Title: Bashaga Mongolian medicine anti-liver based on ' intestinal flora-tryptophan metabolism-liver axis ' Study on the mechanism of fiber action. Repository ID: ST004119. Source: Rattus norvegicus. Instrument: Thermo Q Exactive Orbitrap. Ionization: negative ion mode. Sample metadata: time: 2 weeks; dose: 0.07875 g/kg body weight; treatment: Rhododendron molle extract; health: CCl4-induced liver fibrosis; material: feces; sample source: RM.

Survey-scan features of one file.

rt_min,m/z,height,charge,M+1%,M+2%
5.97,527.1313,9.7e4,-,-,-
5.97,299.2590,9.6e4,-,-,-
5.97,304.9140,9.2e4,-,-,-
5.97,406.2677,8.9e4,-,-,-
5.97,458.2991,8.6e4,-,-,-
5.97,525.1330,8.3e4,-,-,-
5.97,206.9721,8.2e4,-,-,-
5.97,576.2032,4.4e4,-,-,-
6.01,513.3431,2.3e5,-,-,-
6.01,488.3465,1.8e5,-,-,-
6.01,436.3066,1.7e5,-,-,-
6.01,443.2464,1.5e5,-,-,-
6.01,162.0186,1.5e5,-,-,-
6.01,525.1704,1.2e5,-,-,-
6.01,455.2805,1.0e5,-,-,-
6.01,441.2854,8.5e4,-,-,-
6.01,476.3099,7.9e4,-,-,-
6.01,202.9407,6.8e4,-,-,-
6.01,525.3792,4.9e4,-,-,-
6.01,533.3478,4.3e4,-,-,-
6.05,386.2912,8.8e4,-,-,-
6.05,112.9979,5.5e4,-,-,-
6.05,221.8421,5.2e4,-,-,-
6.08,387.2541,3.9e5,1,22,-
6.08,426.9677,2.9e5,-,-,-
6.08,476.3370,2.3e5,-,-,-
6.08,208.9357,2.1e5,-,-,-
6.08,462.3210,2.1e5,1,39,-
6.08,381.2257,1.6e5,-,-,-
6.08,643.3229,1.3e5,-,-,-
6.08,531.2991,1.3e5,-,-,-
6.08,213.9160,8.4e4,-,-,-
6.08,443.3163,8.2e4,-,-,-
6.08,242.9432,7.3e4,-,-,-
6.08,349.2023,6.9e4,-,-,-
6.08,555.2982,4.2e4,-,-,-
6.12,363.2539,4.3e5,-,-,-
6.12,465.2973,1.7e5,-,-,-
6.12,361.2052,1.5e5,-,-,-
6.12,419.2918,1.3e5,-,-,-
